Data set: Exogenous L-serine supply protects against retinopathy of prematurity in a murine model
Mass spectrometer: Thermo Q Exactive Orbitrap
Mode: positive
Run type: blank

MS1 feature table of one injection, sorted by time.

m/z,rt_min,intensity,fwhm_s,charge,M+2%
279.6125,13.67,6.7e3,14,-,-
73.0847,13.67,6.5e3,18,-,-
462.2134,13.67,6.3e3,10,-,-
224.0477,13.67,6.2e3,22,-,-
439.1409,13.69,8.8e3,50,-,-
115.0754,13.69,8.3e3,220,-,-
304.0311,13.69,8.2e3,27,-,-
124.1119,13.69,7.7e3,14,-,-
88.4696,13.69,6.5e3,11,-,-
135.1013,13.69,6.0e3,22,-,-
115.5534,13.69,6.0e3,27,-,-
222.0284,13.71,4.6e4,29,-,-
300.0054,13.71,8.7e3,30,-,-
88.4707,13.71,8.5e3,103,-,-
423.9641,13.71,6.4e3,19,-,-
284.0316,13.74,2.7e4,30,-,-
363.9975,13.74,2.1e4,30,-,-
304.1605,13.74,1.5e4,47,-,-
137.1070,13.74,8.1e3,100,-,-
260.0433,13.74,7.4e3,7,-,-
134.0151,13.74,6.4e3,34,-,-
228.0363,13.76,9.3e3,26,-,-
184.1800,13.76,6.3e3,8,-,-
184.2087,13.78,7.2e3,18,-,-
210.0864,13.80,1.4e4,11,-,-
122.0712,13.80,1.1e4,18,-,-
249.0949,13.80,9.9e3,8,-,-
326.0130,13.80,8.8e3,36,-,-
152.1065,13.80,7.5e3,25,-,-
222.0106,13.80,6.3e3,33,-,-
114.1116,13.80,6.2e3,44,-,-
140.0815,13.80,6.0e3,8,-,-
88.0220,13.83,1.9e4,25,-,-
236.9274,13.83,7.2e3,78,-,-
212.1638,13.83,6.1e3,54,-,-
243.0732,13.85,3.3e4,27,-,-
261.0296,13.85,1.2e4,12,-,-
145.0968,13.85,9.6e3,69,-,-
522.0073,13.85,6.7e3,11,-,-
184.1190,13.87,5.0e4,5,-,-
245.0557,13.87,2.6e4,12,-,-
145.1332,13.87,1.1e4,239,-,-
134.0266,13.87,8.3e3,29,-,-
290.0837,13.87,7.5e3,10,-,-
112.0758,13.87,7.4e3,74,-,-
78.3689,13.87,6.5e3,32,-,-
159.1123,13.87,6.2e3,29,-,-
265.0550,13.89,1.4e4,30,-,-
290.1448,13.89,9.2e3,43,-,-
148.0964,13.92,6.7e3,22,-,-
159.0467,13.92,6.5e3,37,-,-
110.0602,13.94,6.2e3,41,-,-
466.0123,13.96,1.9e4,27,-,-
230.9894,13.99,1.2e4,44,-,-
203.1384,13.99,7.7e3,117,-,-
399.3456,13.99,6.6e3,25,-,-
428.0352,14.01,6.8e3,19,-,-
262.1388,14.03,1.0e4,18,-,-
260.9638,14.03,6.5e3,17,-,-
401.1392,14.05,2.0e4,26,-,-
527.1569,14.05,1.1e4,18,-,-
84.7696,14.05,6.9e3,85,-,-
204.1336,14.05,6.6e3,25,-,-
151.0611,14.05,6.3e3,8,-,-
217.9495,14.08,1.1e4,157,-,-
250.0926,14.10,5.0e4,24,-,-
212.8963,14.10,6.3e3,79,-,-
153.0906,14.10,6.0e3,40,-,-
330.0598,14.12,1.2e4,12,-,-
313.0331,14.12,8.8e3,12,-,-
234.1440,14.12,6.8e3,52,-,-
99.0807,14.12,6.7e3,72,-,-
353.9351,14.12,6.1e3,14,-,-
145.0139,14.15,2.6e4,26,-,-
184.0284,14.15,1.6e4,18,-,-
236.9974,14.15,1.1e4,92,-,-
94.0655,14.15,9.2e3,57,-,-
262.9061,14.15,7.5e3,95,-,-
259.1896,14.15,6.4e3,52,-,-
298.0959,14.17,1.9e4,26,-,-
218.1492,14.19,2.9e4,50,-,-
144.9507,14.22,2.4e4,19,-,-
232.1396,14.22,2.3e4,40,-,-
324.8447,14.22,8.2e3,10,-,-
401.1495,14.22,6.5e3,22,-,-
188.1751,14.22,6.2e3,43,-,-
204.0430,14.24,8.1e3,33,-,-
289.1609,14.24,6.1e3,15,-,-
195.0870,14.26,6.0e3,39,-,-
371.6034,14.28,4.9e4,7,2,-
78.3686,14.28,6.9e3,52,-,-
184.1803,14.28,6.2e3,17,-,-
742.2004,14.31,2.1e4,7,-,-
232.1648,14.31,9.0e3,48,-,-
89.0350,14.31,6.2e3,33,-,-
156.1014,14.33,7.3e3,100,-,-
158.9216,14.36,1.3e4,115,-,-
236.8986,14.40,2.1e4,106,-,-
195.9676,14.40,7.9e3,103,-,-
264.0364,14.40,6.0e3,18,-,-
